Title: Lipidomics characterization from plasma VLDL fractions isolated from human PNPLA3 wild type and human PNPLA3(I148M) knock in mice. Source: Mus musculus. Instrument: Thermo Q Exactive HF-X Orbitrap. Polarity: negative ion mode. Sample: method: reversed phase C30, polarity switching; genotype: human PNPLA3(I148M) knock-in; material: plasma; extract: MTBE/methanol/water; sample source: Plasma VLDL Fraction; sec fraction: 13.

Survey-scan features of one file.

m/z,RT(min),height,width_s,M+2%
498.7851,14.04,1.3e5,8,-
314.9094,14.04,9.9e4,18,-
290.1196,14.04,9.0e4,25,-
235.9193,14.04,7.8e4,16,-
840.9458,14.04,6.2e4,13,-
362.9414,14.04,5.1e4,9,-
250.1608,14.09,9.8e4,32,-
202.9180,14.09,7.9e4,7,-
357.1160,14.10,9.3e4,11,-
634.8814,14.10,7.3e4,16,-
439.8886,14.10,6.4e4,9,-
329.1583,14.10,6.3e4,7,-
514.9215,14.10,5.5e4,12,-
690.9550,14.10,5.2e4,8,-
249.9640,14.12,1.2e5,7,-
369.1031,14.12,1.0e5,9,-
245.9891,14.12,7.3e4,9,-
301.1153,14.12,7.1e4,9,-
247.9828,14.13,5.2e4,6,-
527.4673,14.15,6.8e4,6,-
814.6024,14.16,9.6e4,59,-
278.1111,14.16,6.9e4,8,-
534.9320,14.19,7.4e4,6,-
472.9364,14.19,6.1e4,13,-
688.9572,14.21,8.0e4,7,-
346.9974,14.21,7.8e4,19,-
287.0694,14.21,7.2e4,10,-
230.0415,14.21,7.1e4,61,-
300.0815,14.21,6.3e4,11,-
458.8947,14.21,5.4e4,8,-
287.0988,14.22,8.2e4,14,-
762.6019,14.22,7.3e4,5,-
602.8542,14.22,6.0e4,6,-
719.5874,14.22,5.7e4,12,-
209.1543,14.22,5.3e4,28,-
540.8582,14.24,9.5e4,104,-
701.5857,14.24,7.1e4,16,-
250.9808,14.25,1.4e5,21,-
314.9092,14.25,1.3e5,10,-
369.8787,14.25,1.1e5,8,-
411.3852,14.25,7.4e4,64,-
659.4661,14.25,7.3e4,12,-
455.4115,14.25,7.0e4,35,-
325.1847,14.27,1.0e5,13,-
249.9639,14.27,9.1e4,5,-
285.9094,14.28,8.6e4,36,-
212.9649,14.28,6.2e4,21,-
249.2141,14.30,1.3e5,11,-
210.8840,14.30,1.1e5,7,-
227.0283,14.30,6.5e4,4,-
231.1102,14.30,6.2e4,17,-
666.5113,14.30,5.3e4,11,-
299.9193,14.31,2.1e5,7,-
232.9318,14.31,1.8e5,6,-
562.8748,14.31,1.6e5,13,-
207.9310,14.31,1.5e5,45,-
247.9835,14.31,9.7e4,12,-
259.9360,14.31,9.4e4,31,-
239.9030,14.31,8.8e4,17,-
209.9267,14.31,6.6e4,10,-
500.9067,14.31,6.5e4,7,-
550.9451,14.32,7.9e4,6,-
709.6477,14.32,7.9e4,15,-
467.9487,14.32,5.5e4,9,-
799.6107,14.34,6.4e4,6,-
365.8843,14.34,5.0e4,7,-
294.9539,14.36,1.1e5,48,-
371.9018,14.36,9.2e4,16,-
301.1154,14.36,6.6e4,13,-
304.9145,14.37,1.0e5,75,-
250.1606,14.37,9.2e4,29,-
554.8744,14.37,7.9e4,23,-
484.9550,14.39,7.8e4,17,-
353.9549,14.40,1.1e5,82,-
247.7946,14.40,8.5e4,29,-
245.9890,14.40,7.4e4,22,-
358.0869,14.40,6.5e4,12,-
414.1251,14.40,5.9e4,12,-
236.9297,14.41,1.6e5,10,-
314.9094,14.41,8.6e4,6,-
315.0822,14.41,7.8e4,13,-
317.9655,14.41,6.1e4,5,-
756.9460,14.43,1.1e5,48,-
507.2079,14.43,8.6e4,45,-
610.8431,14.44,7.9e4,41,-
731.6234,14.44,7.6e4,20,-
249.9639,14.46,1.9e5,18,-
396.8917,14.46,1.0e5,28,-
550.9456,14.46,9.3e4,7,-
300.0815,14.46,8.8e4,23,-
455.1519,14.46,7.2e4,10,-
514.9216,14.46,6.7e4,10,-
658.8206,14.46,6.0e4,13,-
608.8465,14.47,1.7e5,35,-
482.9578,14.47,8.8e4,37,-
640.6260,14.47,8.6e4,5,-
1110.8798,14.47,7.2e4,5,-
216.1178,14.47,6.3e4,17,-
427.9717,14.47,5.8e4,8,-
1044.8580,14.49,1.7e5,7,-
